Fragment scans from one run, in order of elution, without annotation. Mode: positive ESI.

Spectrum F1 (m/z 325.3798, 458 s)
141.073; 1.00
171.845; 0.11
201.034; 0.65
230.794; 0.56
243.883; 0.76
265.136; 0.09
267.262; 0.87
269.701; 0.64
280.224; 0.67
285.159; 0.80
305.792; 0.76
307.192; 0.55
309.197; 0.42
310.304; 0.47
311.290; 0.56
314.038; 0.16
322.147; 0.31
323.141; 0.56
323.248; 0.80

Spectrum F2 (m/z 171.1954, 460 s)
93.954; 0.57
99.073; 0.26
148.677; 0.48
164.473; 1.00

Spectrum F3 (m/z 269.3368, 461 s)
97.063; 0.33
97.101; 0.32
107.947; 0.29
111.079; 0.42
121.104; 0.43
125.145; 0.36
128.949; 0.38
129.086; 0.41
129.861; 0.50
136.123; 0.39
143.117; 0.32
143.144; 0.18
149.130; 0.65
158.057; 0.51
158.959; 0.34
163.144; 0.41
177.162; 0.74
178.163; 0.39
191.179; 1.00
194.004; 0.27
225.143; 0.34
233.218; 0.38
234.226; 0.40
250.142; 0.12
251.125; 0.45
251.238; 0.66
252.240; 0.37
267.156; 0.88

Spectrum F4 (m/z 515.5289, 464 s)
133.084; 0.74
166.092; 0.91
223.974; 0.43
265.252; 0.59
314.066; 0.70
323.832; 1.00
327.311; 0.72
347.982; 0.78
360.015; 0.83
362.944; 0.76
374.021; 0.85
381.291; 0.67
428.875; 0.61
449.196; 0.63
456.284; 0.80
462.280; 0.67
465.116; 0.72
466.340; 0.50
472.302; 0.78
481.589; 0.59
496.356; 0.72
497.412; 0.57
499.478; 0.59
500.301; 0.69
510.622; 0.43
513.234; 0.80
513.320; 0.81

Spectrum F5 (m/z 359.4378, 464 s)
95.084; 0.27
109.101; 0.34
152.825; 0.07
167.176; 0.27
195.998; 0.32
249.261; 0.19
266.268; 0.25
267.268; 1.00
285.276; 0.29
303.049; 0.19
318.969; 0.23
328.237; 0.29
334.300; 0.25
341.160; 0.12
341.306; 0.25
342.304; 0.53
342.901; 0.14
357.129; 0.23
357.253; 0.26
357.310; 0.31

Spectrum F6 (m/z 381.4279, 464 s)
136.120; 0.46
168.083; 0.72
181.192; 0.59
221.189; 0.08
240.255; 0.51
243.979; 0.37
251.042; 0.86
252.858; 0.15
283.708; 0.45
291.259; 0.31
306.178; 0.44
306.906; 0.55
313.206; 0.51
315.220; 0.55
316.182; 0.24
321.230; 0.80
322.908; 0.55
339.156; 0.39
379.006; 0.17
379.130; 0.51
379.168; 0.44
379.272; 0.44
379.286; 0.59
379.331; 1.00

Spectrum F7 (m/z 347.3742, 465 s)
131.086; 0.75
157.100; 0.94
159.180; 0.65
175.967; 1.00
215.973; 0.76
229.035; 0.67
273.054; 0.57
289.157; 0.82
294.228; 0.65
333.085; 1.00
345.082; 0.65
345.326; 0.43

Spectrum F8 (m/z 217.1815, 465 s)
97.949; 0.89
115.963; 0.83
118.961; 0.79
176.110; 0.79
177.870; 1.00
180.895; 0.13
215.149; 0.89

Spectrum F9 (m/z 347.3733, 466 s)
127.990; 0.44
186.918; 0.76
251.720; 0.55
254.249; 0.60
262.976; 0.56
305.138; 0.46
322.658; 0.46
327.278; 0.35
330.722; 0.20
345.078; 0.49
345.156; 0.66
345.242; 1.00

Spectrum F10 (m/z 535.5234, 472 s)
77.956; 0.70
121.100; 0.52
133.087; 0.69
134.087; 0.55
233.110; 0.55
252.122; 0.52
252.270; 0.52
257.257; 0.60
264.268; 0.69
275.203; 0.57
282.283; 0.66
298.920; 0.58
313.164; 0.57
328.046; 0.84
343.225; 0.57
382.294; 0.63
394.463; 0.73
395.278; 0.64
465.308; 0.64
469.384; 0.67
491.501; 0.72
497.363; 0.54
502.492; 0.63
520.503; 1.00
527.313; 0.82
532.200; 0.64
532.327; 0.67
533.349; 0.91

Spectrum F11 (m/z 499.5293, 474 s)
113.082; 0.66
189.101; 0.43
190.164; 0.69
209.121; 0.49
243.120; 1.00
253.118; 0.81
300.980; 0.68
321.319; 0.38
343.963; 0.71
367.278; 0.68
391.744; 0.83
396.334; 0.78
411.289; 0.35
414.066; 0.60
421.158; 0.48
433.353; 0.52
440.324; 0.26
457.326; 0.55
462.322; 0.68
465.352; 0.37
469.198; 0.54
475.425; 0.49
479.321; 0.55
481.381; 0.86
483.421; 0.51
493.204; 0.61
496.360; 0.52
497.357; 0.68

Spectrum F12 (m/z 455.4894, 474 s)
129.070; 0.90
140.072; 1.00
155.106; 0.78
178.114; 0.43
214.102; 0.49
237.146; 0.53
251.165; 0.63
275.166; 0.63
289.245; 0.69
307.192; 0.69
313.220; 0.66
325.219; 0.93
343.048; 0.54
343.941; 0.85
376.936; 0.43
393.211; 0.93
394.040; 0.28
394.470; 0.44
395.289; 0.54
396.441; 0.44
396.843; 0.26
398.742; 0.26
411.204; 0.35
413.342; 0.54
441.354; 0.68
452.805; 0.40
453.275; 0.66
453.309; 0.51

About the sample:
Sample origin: Homo sapiens
Instrument: maXis
Study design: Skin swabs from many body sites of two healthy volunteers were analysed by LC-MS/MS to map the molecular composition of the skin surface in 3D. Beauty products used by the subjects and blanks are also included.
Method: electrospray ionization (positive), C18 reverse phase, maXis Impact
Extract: ethanol-water (1:1)
Clinical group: healthy
Material: skin swab
Data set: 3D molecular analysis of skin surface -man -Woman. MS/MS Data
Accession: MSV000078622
